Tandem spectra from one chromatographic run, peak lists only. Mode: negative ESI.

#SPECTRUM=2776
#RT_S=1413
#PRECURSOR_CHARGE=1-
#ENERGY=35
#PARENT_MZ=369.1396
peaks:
{112.987, 688}
{142.931, 454}
{158.969, 649}
{161.003, 3039}
{207.101, 9999}
{249.159, 224}
{323.291, 430}
{351.064, 212}

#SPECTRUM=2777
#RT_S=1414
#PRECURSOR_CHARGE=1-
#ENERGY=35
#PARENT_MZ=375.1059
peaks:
{287.002, 562}
{331.266, 431}
{339.180, 9999}

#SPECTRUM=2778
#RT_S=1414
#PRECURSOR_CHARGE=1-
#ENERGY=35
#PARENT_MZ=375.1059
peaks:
{190.942, 291}
{192.237, 227}
{215.124, 848}
{230.979, 347}
{271.786, 227}
{301.085, 437}
{317.092, 435}
{331.264, 614}
{333.185, 640}
{339.161, 9999}
{341.192, 9257}
{359.053, 227}
{362.281, 1240}
{362.976, 263}

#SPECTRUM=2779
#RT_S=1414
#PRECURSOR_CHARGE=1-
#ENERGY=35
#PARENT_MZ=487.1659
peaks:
{146.866, 3586}
{305.068, 4343}
{306.313, 5317}
{326.025, 3872}
{336.319, 6347}
{339.306, 6933}
{357.299, 6225}
{438.148, 4675}
{442.288, 7646}
{443.511, 6347}
{452.097, 6718}
{469.527, 8832}
{470.310, 9999}
{471.217, 8651}

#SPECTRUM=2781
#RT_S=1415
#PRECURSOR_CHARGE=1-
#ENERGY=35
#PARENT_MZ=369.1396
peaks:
{112.992, 570}
{143.000, 327}
{158.962, 413}
{160.966, 3191}
{207.057, 9999}

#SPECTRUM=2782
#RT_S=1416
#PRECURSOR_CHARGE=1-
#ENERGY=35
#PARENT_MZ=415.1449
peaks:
{369.084, 694}
{370.225, 9999}

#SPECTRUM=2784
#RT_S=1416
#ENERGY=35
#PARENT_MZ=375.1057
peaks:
{330.950, 447}
{339.264, 9999}
{356.378, 218}

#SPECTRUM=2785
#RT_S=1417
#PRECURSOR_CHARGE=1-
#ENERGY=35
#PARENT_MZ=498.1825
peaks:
{143.888, 377}
{339.319, 451}
{341.337, 410}
{366.240, 326}
{369.318, 9999}
{380.353, 353}
{382.465, 399}
{406.128, 751}
{411.210, 1384}
{412.120, 867}
{435.438, 361}
{436.166, 448}
{479.216, 256}
{480.191, 225}

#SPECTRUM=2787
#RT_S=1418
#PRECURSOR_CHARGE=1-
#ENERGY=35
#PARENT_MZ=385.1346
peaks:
{339.174, 9999}

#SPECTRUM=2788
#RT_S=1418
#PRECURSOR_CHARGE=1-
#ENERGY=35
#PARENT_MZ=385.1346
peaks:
{298.071, 259}
{339.328, 861}
{340.167, 9999}

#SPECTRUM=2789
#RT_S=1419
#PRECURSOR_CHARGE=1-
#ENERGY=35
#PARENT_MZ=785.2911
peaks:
{466.065, 1781}
{505.172, 3078}
{525.434, 3818}
{609.577, 2768}
{647.227, 1473}
{667.248, 9999}
{698.440, 1110}
{722.342, 1961}
{739.204, 4650}
{765.647, 7592}
{768.558, 6147}

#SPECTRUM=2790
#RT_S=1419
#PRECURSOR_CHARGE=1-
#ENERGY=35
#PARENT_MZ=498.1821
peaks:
{186.988, 225}
{262.988, 233}
{340.242, 468}
{369.166, 9999}
{380.139, 551}
{394.298, 383}
{397.406, 288}
{426.163, 577}
{438.285, 431}
{452.165, 752}
{462.425, 216}
{479.135, 563}
{480.049, 455}

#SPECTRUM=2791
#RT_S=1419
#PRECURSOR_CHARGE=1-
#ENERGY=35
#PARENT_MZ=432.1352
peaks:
{261.928, 4624}
{270.098, 3088}
{282.343, 6908}
{300.917, 4087}
{328.074, 8754}
{341.150, 5703}
{342.134, 5781}
{343.759, 7289}
{345.938, 6142}
{356.265, 2734}
{386.241, 7729}
{387.918, 3557}
{396.175, 4514}
{413.072, 9999}

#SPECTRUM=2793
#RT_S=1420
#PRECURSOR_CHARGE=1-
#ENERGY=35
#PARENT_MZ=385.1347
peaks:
{339.185, 9999}

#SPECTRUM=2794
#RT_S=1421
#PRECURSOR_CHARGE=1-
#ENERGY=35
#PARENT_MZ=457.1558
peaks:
{179.038, 652}
{239.052, 675}
{241.224, 709}
{288.043, 2693}
{313.076, 1363}
{341.322, 2065}
{348.217, 861}
{351.405, 709}
{369.273, 9999}
{383.301, 671}
{393.015, 1041}
{411.181, 5556}
{413.264, 3374}
{439.177, 2624}

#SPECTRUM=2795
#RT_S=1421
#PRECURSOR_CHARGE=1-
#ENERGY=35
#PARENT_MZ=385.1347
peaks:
{298.158, 425}
{339.109, 1042}
{340.268, 9999}

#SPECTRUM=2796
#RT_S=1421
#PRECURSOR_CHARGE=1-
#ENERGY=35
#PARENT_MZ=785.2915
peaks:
{526.223, 1669}
{561.405, 914}
{581.985, 3159}
{603.810, 5209}
{637.043, 6425}
{663.389, 1449}
{689.518, 5146}
{731.540, 3772}
{740.944, 3327}
{765.521, 8974}
{767.331, 9999}

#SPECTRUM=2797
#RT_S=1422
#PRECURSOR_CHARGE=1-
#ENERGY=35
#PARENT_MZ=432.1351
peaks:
{268.099, 5502}
{273.277, 2863}
{282.141, 9999}
{300.955, 4338}
{305.248, 4170}
{328.078, 8754}
{333.132, 3950}
{342.971, 3091}
{343.879, 9027}
{372.256, 5732}
{386.212, 7504}
{413.444, 9730}
{414.422, 4753}
{423.381, 4831}

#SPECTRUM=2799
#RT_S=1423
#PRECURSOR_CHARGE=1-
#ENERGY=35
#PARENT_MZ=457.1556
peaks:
{258.216, 676}
{269.114, 635}
{325.950, 2154}
{339.201, 1767}
{341.284, 1014}
{347.172, 817}
{369.221, 7441}
{382.777, 790}
{395.221, 1420}
{406.987, 799}
{411.122, 9999}
{413.125, 3183}
{414.121, 981}
{439.290, 6279}

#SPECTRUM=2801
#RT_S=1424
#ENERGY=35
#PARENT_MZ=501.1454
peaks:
{206.855, 973}
{291.250, 1009}
{320.292, 1124}
{321.218, 1296}
{322.215, 875}
{339.196, 9721}
{369.340, 6181}
{370.254, 1681}
{383.093, 9999}
{396.964, 1271}
{454.985, 3667}
{481.204, 1714}
{482.492, 2145}
{483.326, 5976}

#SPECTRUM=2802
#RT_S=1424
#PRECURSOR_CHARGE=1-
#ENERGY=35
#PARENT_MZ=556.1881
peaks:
{185.076, 4050}
{286.302, 2112}
{320.229, 2154}
{356.009, 2905}
{375.105, 6913}
{389.077, 2086}
{412.951, 3833}
{424.249, 9999}
{438.246, 2394}
{464.313, 2863}
{465.519, 4013}
{466.219, 3901}
{482.115, 6147}
{512.135, 9145}

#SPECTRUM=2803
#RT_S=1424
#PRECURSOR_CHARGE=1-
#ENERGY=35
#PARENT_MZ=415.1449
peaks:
{191.866, 390}
{235.918, 319}
{297.333, 376}
{301.338, 297}
{306.206, 998}
{318.949, 443}
{325.129, 595}
{332.983, 353}
{354.854, 341}
{369.280, 2619}
{371.290, 9999}
{373.260, 1148}
{391.876, 523}
{399.211, 1102}

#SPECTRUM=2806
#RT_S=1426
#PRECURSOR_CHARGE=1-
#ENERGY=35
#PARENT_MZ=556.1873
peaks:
{348.231, 2420}
{350.085, 2412}
{365.002, 8647}
{373.745, 4255}
{376.165, 2481}
{377.411, 2472}
{397.442, 2301}
{411.304, 2832}
{437.358, 2927}
{468.978, 2617}
{484.370, 2130}
{494.003, 2556}
{512.352, 9999}
{538.668, 6220}

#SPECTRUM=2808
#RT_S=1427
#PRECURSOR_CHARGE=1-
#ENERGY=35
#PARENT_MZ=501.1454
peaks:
{273.023, 967}
{319.264, 1097}
{320.272, 1334}
{323.302, 1123}
{329.860, 1888}
{339.174, 7529}
{369.214, 3205}
{383.151, 6181}
{383.969, 1600}
{401.258, 1409}
{455.310, 1634}
{479.032, 1250}
{481.306, 5790}
{483.363, 9999}

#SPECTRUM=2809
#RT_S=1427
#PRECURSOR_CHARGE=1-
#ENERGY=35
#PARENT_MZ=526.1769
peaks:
{185.967, 589}
{247.277, 807}
{322.364, 2314}
{345.252, 3037}
{350.959, 1853}
{359.029, 9999}
{394.098, 5952}
{434.220, 4338}
{435.260, 3916}
{438.026, 3664}
{472.093, 1952}
{480.005, 1975}
{482.241, 9315}
{508.291, 1266}

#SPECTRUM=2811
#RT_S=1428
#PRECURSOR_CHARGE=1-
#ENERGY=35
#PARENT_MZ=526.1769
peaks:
{292.147, 1837}
{307.248, 3166}
{319.893, 1263}
{345.155, 1998}
{359.124, 9999}
{394.022, 3083}
{420.148, 1494}
{422.461, 1559}
{434.851, 6542}
{438.381, 4082}
{440.278, 4294}
{482.293, 9120}
{488.786, 1960}
{508.164, 4292}

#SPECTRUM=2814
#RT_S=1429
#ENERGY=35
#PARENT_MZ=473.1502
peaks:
{270.121, 939}
{291.175, 788}
{295.036, 941}
{328.657, 1026}
{339.292, 1174}
{341.148, 853}
{355.024, 962}
{369.154, 1343}
{383.308, 1929}
{413.230, 1377}
{427.088, 9999}
{429.862, 3427}
{443.422, 850}
{455.166, 4890}

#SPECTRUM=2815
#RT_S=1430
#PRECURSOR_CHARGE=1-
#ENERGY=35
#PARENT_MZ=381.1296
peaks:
{199.122, 370}
{201.081, 1189}
{226.060, 229}
{243.089, 591}
{261.183, 9999}
{273.240, 615}
{291.249, 305}
{319.146, 322}
{337.219, 637}
{363.142, 2654}

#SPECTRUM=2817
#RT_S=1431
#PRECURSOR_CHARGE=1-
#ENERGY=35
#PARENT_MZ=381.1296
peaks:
{199.163, 609}
{201.166, 1189}
{226.086, 483}
{243.080, 852}
{261.098, 9999}
{273.070, 662}
{291.176, 314}
{319.344, 313}
{337.048, 263}
{363.246, 3239}

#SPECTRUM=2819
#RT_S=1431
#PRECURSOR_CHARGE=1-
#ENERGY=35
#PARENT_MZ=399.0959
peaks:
{136.955, 265}
{162.907, 533}
{180.064, 4353}
{218.017, 9999}

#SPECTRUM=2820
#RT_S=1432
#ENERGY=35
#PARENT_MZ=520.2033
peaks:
{180.163, 474}
{339.247, 9999}
{432.288, 478}
{460.264, 805}
{502.199, 1262}

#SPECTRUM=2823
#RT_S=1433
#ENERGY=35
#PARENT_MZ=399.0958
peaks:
{162.999, 381}
{180.093, 5209}
{218.073, 9999}
{353.159, 295}
{381.193, 258}

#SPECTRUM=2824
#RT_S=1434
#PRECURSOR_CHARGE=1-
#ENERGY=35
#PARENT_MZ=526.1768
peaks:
{185.908, 7997}
{211.182, 4030}
{304.164, 3017}
{309.299, 4443}
{321.034, 2178}
{346.074, 2008}
{347.082, 3166}
{359.146, 4340}
{360.063, 2522}
{360.908, 2002}
{407.919, 7900}
{482.098, 3010}
{484.152, 9999}
{510.063, 7724}

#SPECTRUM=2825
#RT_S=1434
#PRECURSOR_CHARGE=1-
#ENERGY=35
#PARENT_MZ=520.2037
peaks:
{179.892, 233}
{304.110, 217}
{339.220, 9999}
{432.203, 237}
{458.213, 500}
{460.339, 1344}
{502.303, 950}

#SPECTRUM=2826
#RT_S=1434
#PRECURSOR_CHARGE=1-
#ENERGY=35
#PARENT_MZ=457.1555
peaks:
{261.956, 4174}
{276.867, 8983}
{296.228, 3608}
{311.095, 8241}
{338.946, 3794}
{342.179, 6440}
{366.154, 3813}
{385.472, 6367}
{412.103, 7577}
{413.288, 9999}
{414.257, 9638}
{439.383, 3701}
{440.275, 6171}
{441.069, 9481}

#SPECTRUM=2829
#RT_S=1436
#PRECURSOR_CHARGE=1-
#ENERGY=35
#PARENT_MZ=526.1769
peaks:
{185.970, 6381}
{276.256, 2157}
{309.336, 3008}
{333.689, 2593}
{341.238, 2291}
{346.062, 1748}
{347.220, 2428}
{360.155, 8056}
{361.166, 4419}
{408.152, 8056}
{444.321, 3134}
{481.991, 4243}
{484.267, 9999}
{511.695, 2580}

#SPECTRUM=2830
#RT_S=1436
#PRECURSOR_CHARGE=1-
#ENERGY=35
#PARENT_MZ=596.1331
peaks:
{415.126, 9999}

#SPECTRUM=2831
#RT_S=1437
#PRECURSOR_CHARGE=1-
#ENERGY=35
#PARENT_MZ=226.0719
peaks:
{96.857, 1159}
{129.991, 573}
{136.927, 216}
{137.983, 1252}
{179.071, 653}
{180.069, 9999}
{182.031, 1308}
{197.950, 263}
{205.093, 999}
{207.925, 3191}
{209.187, 313}

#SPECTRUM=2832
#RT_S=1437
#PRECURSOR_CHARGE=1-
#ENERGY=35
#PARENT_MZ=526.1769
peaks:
{184.897, 550}
{321.122, 954}
{346.132, 406}
{355.338, 217}
{358.933, 9999}
{359.953, 230}
{362.994, 269}
{364.045, 229}
{431.294, 210}
{481.227, 236}
{482.933, 394}
{484.214, 225}
{485.103, 381}
{509.683, 453}

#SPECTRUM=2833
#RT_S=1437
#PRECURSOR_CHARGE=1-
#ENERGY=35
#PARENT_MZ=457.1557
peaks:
{149.096, 1451}
{165.043, 2595}
{175.166, 1337}
{270.333, 2246}
{321.938, 4367}
{342.244, 3757}
{353.175, 2389}
{370.018, 3901}
{374.109, 2408}
{412.119, 9999}
{414.065, 9555}
{423.184, 3112}
{436.683, 2773}
{440.041, 2749}

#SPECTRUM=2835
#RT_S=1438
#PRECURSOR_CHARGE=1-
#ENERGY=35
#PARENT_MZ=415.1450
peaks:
{233.996, 216}
{306.732, 203}
{369.274, 9999}

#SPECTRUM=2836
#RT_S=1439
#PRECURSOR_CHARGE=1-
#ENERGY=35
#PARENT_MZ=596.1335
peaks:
{415.127, 9999}

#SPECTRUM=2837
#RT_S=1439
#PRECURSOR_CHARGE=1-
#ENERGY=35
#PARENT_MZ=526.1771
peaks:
{185.097, 655}
{240.852, 630}
{245.833, 370}
{289.950, 243}
{308.324, 222}
{321.100, 442}
{328.080, 296}
{330.061, 285}
{358.990, 9999}
{362.999, 356}
{394.345, 212}
{424.281, 394}
{481.221, 2096}
{509.193, 1766}

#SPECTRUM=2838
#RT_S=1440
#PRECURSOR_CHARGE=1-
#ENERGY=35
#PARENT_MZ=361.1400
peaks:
{180.131, 9999}
{204.969, 1784}
{218.109, 499}
{223.021, 476}
{229.969, 1083}
{239.050, 516}
{243.087, 534}
{269.208, 553}
{284.297, 455}
{299.995, 579}
{315.150, 596}
{317.195, 1767}
{343.021, 2915}
{344.166, 446}

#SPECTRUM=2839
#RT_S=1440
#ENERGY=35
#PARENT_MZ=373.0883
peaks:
{142.022, 8632}
{182.914, 552}
{185.850, 9999}
{220.121, 663}
{273.240, 680}
{295.245, 732}
{301.001, 623}
{313.236, 776}
{326.725, 1241}
{328.996, 5258}
{330.308, 699}
{339.340, 879}
{353.880, 812}
{355.085, 3684}

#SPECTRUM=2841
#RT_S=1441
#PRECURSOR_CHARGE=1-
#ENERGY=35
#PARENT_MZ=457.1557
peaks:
{165.030, 1506}
{216.266, 611}
{233.090, 1015}
{262.288, 1013}
{277.929, 1159}
{306.284, 2036}
{368.914, 1302}
{375.353, 839}
{385.419, 637}
{413.253, 9999}
{415.245, 3127}
{440.767, 988}
{441.374, 5156}
{442.338, 1061}

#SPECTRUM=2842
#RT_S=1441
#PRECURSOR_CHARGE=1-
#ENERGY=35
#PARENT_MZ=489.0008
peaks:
{321.080, 241}
{409.097, 9999}

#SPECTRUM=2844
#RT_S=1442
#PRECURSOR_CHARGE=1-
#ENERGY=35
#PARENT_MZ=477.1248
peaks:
{199.082, 862}
{217.073, 1482}
{256.094, 1047}
{275.163, 1091}
{277.081, 2827}
{287.181, 810}
{301.074, 1090}
{337.301, 7065}
{385.313, 1338}
{397.266, 822}
{417.344, 1171}
{431.091, 9999}
{444.857, 840}
{459.177, 5043}

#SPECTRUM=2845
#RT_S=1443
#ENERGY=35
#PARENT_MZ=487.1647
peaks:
{142.189, 2595}
{144.820, 4777}
{306.027, 6142}
{323.013, 1935}
{325.254, 2430}
{343.395, 2326}
{361.032, 2649}
{372.407, 6703}
{385.204, 2221}
{399.056, 8813}
{441.417, 9999}
{443.397, 9481}
{451.467, 4348}
{468.867, 9433}

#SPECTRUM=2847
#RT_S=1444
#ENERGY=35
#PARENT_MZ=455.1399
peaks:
{265.268, 234}
{272.229, 357}
{273.849, 222}
{293.303, 326}
{303.365, 399}
{317.264, 275}
{339.187, 9999}
{345.153, 358}
{383.317, 1057}
{409.050, 1824}
{411.294, 378}
{437.043, 240}

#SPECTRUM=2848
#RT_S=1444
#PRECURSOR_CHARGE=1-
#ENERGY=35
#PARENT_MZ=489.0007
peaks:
{241.012, 205}
{409.069, 9999}

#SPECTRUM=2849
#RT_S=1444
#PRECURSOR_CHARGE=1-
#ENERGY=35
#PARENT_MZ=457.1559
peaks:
{278.092, 1014}
{330.348, 1594}
{339.348, 2452}
{340.864, 1323}
{343.167, 4145}
{358.103, 935}
{369.184, 1710}
{413.253, 9999}
{414.281, 1124}
{415.311, 1197}
{426.224, 1505}
{429.481, 1020}
{441.353, 1323}
{442.355, 873}

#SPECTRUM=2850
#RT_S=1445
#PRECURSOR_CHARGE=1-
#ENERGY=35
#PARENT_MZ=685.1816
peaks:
{216.954, 267}
{321.129, 233}
{345.164, 595}
{437.098, 475}
{473.006, 200}
{521.139, 1363}
{539.114, 308}
{581.198, 911}
{625.293, 9999}
{643.387, 254}
{667.267, 4631}
{668.936, 584}

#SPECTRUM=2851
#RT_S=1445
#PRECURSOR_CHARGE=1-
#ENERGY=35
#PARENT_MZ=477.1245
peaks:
{138.973, 1444}
{217.087, 1091}
{224.983, 1009}
{256.295, 1258}
{277.116, 2494}
{301.139, 1457}
{326.375, 956}
{337.138, 9999}
{389.005, 1483}
{417.257, 961}
{431.112, 3127}
{434.217, 1130}
{458.252, 1225}
{459.198, 6064}

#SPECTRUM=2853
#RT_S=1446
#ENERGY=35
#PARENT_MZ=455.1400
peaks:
{303.747, 314}
{304.844, 210}
{307.247, 227}
{326.052, 244}
{333.188, 369}
{339.252, 9999}
{341.215, 270}
{363.381, 318}
{364.272, 414}
{367.307, 205}
{382.930, 1106}
{409.100, 1004}
{411.094, 334}
{436.949, 299}

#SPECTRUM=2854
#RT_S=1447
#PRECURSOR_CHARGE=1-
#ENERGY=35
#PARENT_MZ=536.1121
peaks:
{254.024, 1703}
{323.082, 856}
{341.188, 3894}
{373.268, 2326}
{383.312, 1127}
{407.174, 2785}
{426.262, 754}
{452.229, 3899}
{458.070, 855}
{461.192, 942}
{470.200, 9999}
{484.247, 1745}
{502.164, 5908}
{518.258, 9906}

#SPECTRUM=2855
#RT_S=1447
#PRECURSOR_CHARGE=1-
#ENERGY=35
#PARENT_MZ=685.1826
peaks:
{303.201, 362}
{321.052, 679}
{344.934, 352}
{479.245, 892}
{497.333, 366}
{521.361, 711}
{527.404, 412}
{539.259, 325}
{581.229, 1094}
{625.274, 9999}
{641.242, 225}
{667.256, 4792}

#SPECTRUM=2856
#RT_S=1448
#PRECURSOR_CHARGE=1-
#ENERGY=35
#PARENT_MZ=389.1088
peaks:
{113.039, 670}
{118.905, 489}
{214.038, 401}
{227.130, 711}
{267.876, 806}
{273.166, 288}
{283.145, 712}
{300.952, 549}
{327.146, 630}
{341.242, 331}
{343.134, 9999}
{345.254, 506}
{361.099, 384}
{371.108, 356}

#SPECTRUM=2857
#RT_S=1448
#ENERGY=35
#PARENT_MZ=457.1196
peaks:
{160.892, 223}
{341.193, 9999}
{397.310, 312}
{411.120, 709}
{439.389, 211}

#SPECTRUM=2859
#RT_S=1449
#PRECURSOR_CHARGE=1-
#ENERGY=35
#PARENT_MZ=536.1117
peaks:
{254.077, 1555}
{272.040, 1220}
{323.132, 1537}
{341.149, 2710}
{373.212, 4836}
{383.211, 2125}
{407.192, 2568}
{435.074, 1142}
{452.290, 6127}
{458.282, 898}
{470.269, 9491}
{484.126, 2143}
{502.300, 6113}
{518.265, 9999}

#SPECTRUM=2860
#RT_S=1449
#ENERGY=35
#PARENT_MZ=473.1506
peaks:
{179.091, 1455}
{207.162, 1670}
{254.055, 2968}
{264.981, 4494}
{291.175, 1427}
{339.257, 7870}
{341.356, 3574}
{342.197, 1849}
{357.099, 2417}
{389.074, 2297}
{393.330, 1517}
{427.200, 9999}
{455.319, 5873}
{463.244, 1415}

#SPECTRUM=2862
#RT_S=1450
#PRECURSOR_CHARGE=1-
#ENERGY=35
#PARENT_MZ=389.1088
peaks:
{142.972, 715}
{209.037, 677}
{213.812, 1775}
{227.006, 857}
{256.774, 1026}
{272.309, 734}
{273.201, 842}
{282.992, 1136}
{306.080, 710}
{341.292, 1789}
{342.194, 796}
{343.231, 9999}
{345.348, 726}
{370.761, 1487}

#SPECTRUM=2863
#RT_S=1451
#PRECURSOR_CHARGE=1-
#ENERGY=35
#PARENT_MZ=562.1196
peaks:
{207.016, 740}
{272.231, 204}
{305.161, 627}
{336.102, 9999}
{378.214, 2462}
{408.161, 690}
{431.288, 287}
{451.100, 473}
{473.954, 421}
{515.798, 323}
{525.358, 341}
{526.503, 239}
{544.110, 1703}
{544.787, 292}

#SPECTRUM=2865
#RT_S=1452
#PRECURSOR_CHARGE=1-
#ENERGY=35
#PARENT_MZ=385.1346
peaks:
{339.135, 9999}

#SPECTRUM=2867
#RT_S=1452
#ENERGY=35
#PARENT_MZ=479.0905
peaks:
{197.077, 1075}
{284.074, 1319}
{323.045, 550}
{325.374, 945}
{350.189, 1023}
{357.192, 2170}
{369.295, 6181}
{395.017, 1125}
{401.116, 3047}
{413.239, 7348}
{416.978, 768}
{435.120, 9999}
{460.464, 647}
{461.239, 2131}

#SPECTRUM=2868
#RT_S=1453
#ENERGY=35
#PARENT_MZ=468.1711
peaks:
{161.211, 1479}
{286.188, 2257}
{295.720, 1561}
{321.374, 2215}
{337.208, 1478}
{339.056, 6562}
{378.080, 1628}
{384.404, 2839}
{396.179, 6474}
{407.427, 2776}
{422.041, 4704}
{424.180, 9999}
{450.075, 1575}
{450.688, 3105}

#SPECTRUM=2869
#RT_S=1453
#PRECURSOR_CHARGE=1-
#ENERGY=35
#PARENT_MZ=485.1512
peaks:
{323.066, 585}
{341.266, 634}
{363.328, 1075}
{369.213, 9999}
{383.160, 607}
{393.295, 343}
{397.133, 787}
{401.341, 331}
{411.334, 310}
{424.798, 438}
{439.207, 625}
{441.082, 2181}
{469.765, 337}
{475.354, 384}

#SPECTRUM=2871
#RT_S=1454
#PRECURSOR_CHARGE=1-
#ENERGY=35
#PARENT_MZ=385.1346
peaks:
{339.153, 9999}

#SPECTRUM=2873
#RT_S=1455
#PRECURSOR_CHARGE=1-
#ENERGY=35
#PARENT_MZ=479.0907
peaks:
{196.989, 1444}
{231.044, 597}
{284.166, 1468}
{325.211, 726}
{350.102, 1083}
{357.193, 2442}
{369.201, 6972}
{395.194, 768}
{401.250, 2922}
{413.167, 7646}
{417.322, 668}
{435.198, 9999}
{460.237, 544}
{461.125, 2225}

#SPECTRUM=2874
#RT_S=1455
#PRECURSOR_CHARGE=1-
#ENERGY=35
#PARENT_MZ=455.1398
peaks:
{160.850, 313}
{281.231, 297}
{339.220, 278}
{341.183, 9999}
{369.180, 290}
{397.428, 310}
{411.160, 763}
{439.030, 461}

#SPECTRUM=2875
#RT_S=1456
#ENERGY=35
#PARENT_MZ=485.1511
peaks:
{145.059, 1476}
{238.141, 759}
{272.171, 721}
{302.172, 772}
{305.014, 631}
{341.081, 1185}
{354.180, 763}
{369.241, 9999}
{439.235, 2273}
{441.203, 1180}
{462.138, 750}
{466.071, 1285}
{467.100, 1805}
{469.467, 944}

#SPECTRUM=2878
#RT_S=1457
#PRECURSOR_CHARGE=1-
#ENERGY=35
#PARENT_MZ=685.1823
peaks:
{217.049, 580}
{303.064, 419}
{321.057, 989}
{345.135, 648}
{346.168, 576}
{363.072, 645}
{521.322, 1036}
{522.153, 1045}
{581.248, 1647}
{582.300, 992}
{625.152, 2397}
{626.201, 4570}
{667.171, 7270}
{668.251, 9999}

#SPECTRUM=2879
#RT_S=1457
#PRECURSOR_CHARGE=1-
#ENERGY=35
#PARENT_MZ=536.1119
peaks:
{254.125, 1267}
{341.257, 1368}
{342.158, 1236}
{373.125, 1706}
{374.121, 2649}
{384.269, 1692}
{407.144, 1965}
{408.223, 3437}
{453.197, 3574}
{470.503, 3867}
{471.278, 7904}
{503.275, 4514}
{518.212, 1304}
{519.279, 9999}

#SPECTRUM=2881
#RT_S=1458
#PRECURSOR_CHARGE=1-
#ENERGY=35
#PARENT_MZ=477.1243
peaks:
{138.977, 1376}
{157.013, 1582}
{175.041, 2113}
{217.053, 2768}
{258.898, 1356}
{277.017, 4152}
{287.153, 2605}
{301.241, 1631}
{319.102, 3332}
{337.197, 9999}
{338.220, 1898}
{355.168, 1418}
{417.318, 1806}
{459.233, 4218}

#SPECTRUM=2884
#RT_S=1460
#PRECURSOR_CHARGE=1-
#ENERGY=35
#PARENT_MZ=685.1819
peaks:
{302.995, 739}
{321.144, 635}
{345.093, 423}
{363.062, 454}
{521.294, 1467}
{522.302, 2248}
{539.272, 803}
{540.128, 445}
{581.303, 720}
{582.255, 1618}
{625.239, 1244}
{626.303, 2783}
{667.189, 6279}
{668.173, 9999}

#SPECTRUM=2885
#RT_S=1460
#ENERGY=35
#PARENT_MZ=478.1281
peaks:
{157.076, 2250}
{175.066, 2590}
{217.123, 2175}
{277.117, 5107}
{287.240, 983}
{301.079, 2032}
{319.157, 3589}
{337.184, 9999}
{338.104, 991}
{415.287, 1086}
{417.326, 1701}
{427.218, 1066}
{459.140, 4677}
{460.377, 1050}

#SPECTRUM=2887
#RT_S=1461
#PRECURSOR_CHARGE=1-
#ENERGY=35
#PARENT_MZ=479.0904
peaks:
{197.086, 1001}
{284.146, 1470}
{350.066, 1203}
{357.265, 1557}
{369.179, 5419}
{370.218, 1603}
{395.242, 664}
{401.189, 2927}
{413.197, 8153}
{414.278, 1721}
{435.130, 9999}
{436.141, 2120}
{445.181, 731}
{461.103, 2468}

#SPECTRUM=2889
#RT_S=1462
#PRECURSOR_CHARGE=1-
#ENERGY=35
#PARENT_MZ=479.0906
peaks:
{197.073, 1090}
{263.031, 565}
{284.164, 1172}
{350.139, 1235}
{357.245, 1894}
{369.239, 5786}
{370.303, 991}
{395.259, 574}
{401.176, 2491}
{413.247, 6855}
{414.190, 1557}
{435.168, 9999}
{436.204, 1788}
{461.139, 2031}

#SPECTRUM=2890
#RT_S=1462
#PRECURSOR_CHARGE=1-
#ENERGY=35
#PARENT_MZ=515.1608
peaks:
{207.119, 2413}
{321.225, 3454}
{339.259, 2871}
{375.181, 313}
{399.251, 408}
{453.416, 471}
{455.244, 1819}
{469.115, 734}
{470.552, 536}
{471.421, 367}
{473.248, 778}
{479.015, 936}
{483.232, 470}
{497.362, 9999}

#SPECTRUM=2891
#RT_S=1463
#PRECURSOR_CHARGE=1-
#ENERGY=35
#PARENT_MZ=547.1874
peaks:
{205.043, 863}
{259.795, 521}
{385.236, 835}
{400.087, 508}
{416.016, 1615}
{431.104, 588}
{455.190, 1021}
{499.054, 549}
{500.687, 927}
{501.315, 9999}
{503.080, 1359}
{503.771, 673}
{511.151, 752}
{529.256, 1544}

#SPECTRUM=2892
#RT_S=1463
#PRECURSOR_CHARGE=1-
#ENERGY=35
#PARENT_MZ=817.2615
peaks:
{267.073, 967}
{314.214, 1881}
{628.993, 1156}
{755.261, 5585}
{770.879, 1959}
{773.270, 9999}
{781.164, 2304}
{787.737, 794}
{790.499, 3647}
{796.090, 2534}

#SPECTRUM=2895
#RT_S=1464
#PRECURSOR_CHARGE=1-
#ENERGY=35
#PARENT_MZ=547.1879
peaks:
{387.424, 366}
{413.226, 914}
{416.072, 215}
{427.434, 277}
{432.493, 294}
{455.317, 925}
{457.092, 446}
{501.273, 9999}
{503.109, 402}
{511.247, 270}
{514.173, 249}
{529.326, 1028}

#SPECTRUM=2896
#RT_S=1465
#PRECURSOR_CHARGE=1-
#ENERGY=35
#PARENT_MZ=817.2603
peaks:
{476.919, 1467}
{495.030, 1083}
{521.334, 1388}
{528.511, 2090}
{538.344, 3156}
{551.503, 7768}
{637.376, 3139}
{646.619, 2229}
{711.048, 1651}
{772.507, 9999}
{774.435, 5185}
{793.486, 5839}
{798.164, 5263}
{799.666, 4191}

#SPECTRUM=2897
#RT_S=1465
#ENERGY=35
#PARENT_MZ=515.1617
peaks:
{169.150, 501}
{175.184, 595}
{206.975, 1456}
{321.180, 5195}
{339.255, 3481}
{407.363, 309}
{455.102, 1150}
{455.779, 418}
{469.244, 484}
{479.319, 536}
{480.516, 555}
{485.491, 630}
{497.340, 9999}
{498.234, 393}

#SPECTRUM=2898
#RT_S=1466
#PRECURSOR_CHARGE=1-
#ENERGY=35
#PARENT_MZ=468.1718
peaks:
{174.920, 594}
{276.984, 607}
{305.225, 579}
{331.083, 894}
{337.116, 1466}
{339.253, 9999}
{349.356, 449}
{401.698, 1561}
{421.412, 868}
{422.063, 5224}
{423.010, 1130}
{424.169, 2988}
{425.332, 543}
{432.112, 795}

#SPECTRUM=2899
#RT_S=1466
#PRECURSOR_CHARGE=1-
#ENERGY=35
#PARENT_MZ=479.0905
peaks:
{284.167, 1459}
{351.148, 1489}
{358.250, 2423}
{369.211, 5551}
{370.242, 6054}
{401.273, 1355}
{402.218, 2785}
{413.276, 4697}
{414.224, 7387}
{415.207, 1338}
{435.325, 1650}
{436.199, 9999}
{437.156, 7397}
{462.177, 2414}

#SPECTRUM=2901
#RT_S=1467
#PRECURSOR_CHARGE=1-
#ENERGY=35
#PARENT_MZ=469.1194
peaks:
{132.958, 490}
{338.276, 886}
{339.333, 2291}
{340.191, 772}
{354.851, 500}
{355.981, 743}
{375.167, 549}
{381.026, 760}
{385.133, 5976}
{408.981, 604}
{423.000, 5229}
{425.219, 9999}
{438.316, 766}
{451.317, 1730}

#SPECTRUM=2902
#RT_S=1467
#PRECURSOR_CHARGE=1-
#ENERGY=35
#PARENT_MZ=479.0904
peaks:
{284.086, 1305}
{351.170, 1487}
{358.353, 1761}
{369.151, 4973}
{370.203, 5390}
{402.176, 2710}
{403.216, 1462}
{413.281, 4428}
{414.209, 8632}
{415.198, 1288}
{436.175, 9999}
{437.157, 7494}
{462.152, 2802}
{463.123, 1349}

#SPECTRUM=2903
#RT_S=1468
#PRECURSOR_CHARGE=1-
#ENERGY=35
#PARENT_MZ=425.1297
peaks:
{156.952, 1196}
{207.165, 282}
{321.173, 2524}
{329.048, 214}
{340.126, 212}
{365.184, 9999}
{379.320, 567}
{383.187, 8466}
{407.180, 535}

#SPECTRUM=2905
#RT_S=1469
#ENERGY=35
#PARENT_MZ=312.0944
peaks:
{134.057, 3574}
{266.071, 9999}
{268.210, 217}

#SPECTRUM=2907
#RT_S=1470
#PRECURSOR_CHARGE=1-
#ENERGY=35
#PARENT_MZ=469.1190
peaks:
{225.133, 1709}
{273.231, 615}
{329.176, 925}
{338.203, 990}
{339.308, 4770}
{340.377, 1380}
{342.156, 640}
{356.279, 699}
{385.012, 1315}
{422.845, 3972}
{423.488, 1605}
{425.233, 9999}
{433.025, 857}
{450.351, 1014}

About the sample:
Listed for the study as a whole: Petroselinum crispum, blank sample
Instrument: LTQ-FT (Thermo Fisher Scientific)
Sample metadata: organism: Petroselinum crispum; cultivar: Paramount; treatment: cultivation shelf grown; tissue: root
Dataset: LC-MS analysis of parsley
